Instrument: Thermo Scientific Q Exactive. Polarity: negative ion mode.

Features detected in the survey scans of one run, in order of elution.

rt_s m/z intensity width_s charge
162 345.185 2.3e5 5 -
162 479.373 1.8e5 3 -
162 74.990 1.5e5 5 -
162 500.114 1.4e5 2 -
162 372.065 1.4e5 4 -
162 685.540 1.4e5 5 -
162 344.156 1.2e5 7 -
162 659.523 1.2e5 2 -
162 515.267 1.2e5 3 -
162 330.158 1.2e5 4 -
162 521.384 1.1e5 3 -
162 389.076 1.1e5 4 -
162 641.572 3.8e5 4 -
162 467.242 2.7e5 4 -
162 513.416 2.3e5 4 -
162 512.307 1.9e5 4 -
162 349.167 1.7e5 7 -
162 514.262 1.4e5 3 -
162 463.116 4.6e5 3 -
162 614.544 2.8e5 7 -
162 420.249 2.2e5 3 -
162 639.556 1.9e5 2 -
162 260.082 1.4e5 7 -
162 462.120 1.2e5 2 -
163 637.541 3.5e5 5 -
163 237.092 2.7e5 6 -
163 511.255 1.5e5 5 -
163 418.017 1.5e5 4 -
163 283.191 1.5e5 13 -
163 99.045 1.3e5 6 -
163 427.322 1.3e5 4 -
163 212.129 1.2e5 3 -
163 406.210 1.2e5 4 -
163 662.544 1.1e5 3 -
163 518.359 1.0e6 3 1
163 179.035 9.9e5 8 -
163 270.618 7.4e5 5 2
163 213.149 4.9e5 4 -
163 262.620 4.5e5 7 2
163 463.307 4.0e5 6 -
163 296.111 2.6e5 1 -
163 279.160 2.3e5 6 -
163 477.112 2.0e5 3 -
163 359.047 2.0e5 3 -
163 537.343 1.5e5 4 -
163 112.985 1.3e5 16 -
163 165.055 1.2e5 6 -
163 361.188 7.6e5 5 1
163 246.007 6.3e5 9 -
163 461.118 5.3e5 4 -
163 446.355 4.1e5 5 -
163 697.284 3.5e5 3 1
163 487.400 3.2e5 3 -
163 337.168 3.1e5 6 -
163 379.015 2.8e5 7 -
163 215.015 2.4e5 12 -
163 243.196 2.4e5 3 -
163 149.060 2.2e5 5 -
163 431.338 2.2e5 5 -
163 367.211 1.9e5 2 -
163 185.082 1.8e5 2 -
163 439.307 1.6e5 3 -
163 203.129 1.6e5 3 -
163 229.044 1.5e5 4 -
164 613.540 9.4e5 6 -
164 554.314 7.1e5 10 -
164 371.065 5.4e5 5 -
164 555.317 4.5e5 2 -
164 499.293 3.8e5 5 -
164 405.207 3.6e5 6 -
164 633.509 2.7e5 2 -
164 459.332 2.6e5 8 -
164 661.540 2.5e5 5 -
164 421.299 2.3e5 4 -
164 457.227 2.0e5 2 -
164 533.288 1.9e5 2 -
164 542.242 1.9e5 3 -
164 358.304 1.8e5 4 -
164 178.014 1.7e5 2 -
164 309.101 1.6e5 4 -
164 481.195 1.6e5 2 -
164 511.305 6.0e5 5 -
164 301.166 5.7e5 4 -
164 224.032 2.1e5 2 -
164 491.278 2.1e5 4 -
164 80.965 2.0e5 5 -
164 265.147 1.9e5 5 -
164 345.148 1.5e5 2 -
164 496.272 4.5e5 5 -
164 723.594 3.0e5 4 -
164 240.064 2.7e5 5 -
164 715.608 2.4e5 2 -
164 479.110 2.3e5 3 -
164 694.566 2.2e5 4 -
164 258.991 2.1e5 4 -
164 135.012 1.1e5 4 -
165 241.056 9.5e5 6 -
165 454.171 7.8e5 7 1
165 224.027 6.7e5 5 -
165 225.025 4.7e5 5 -
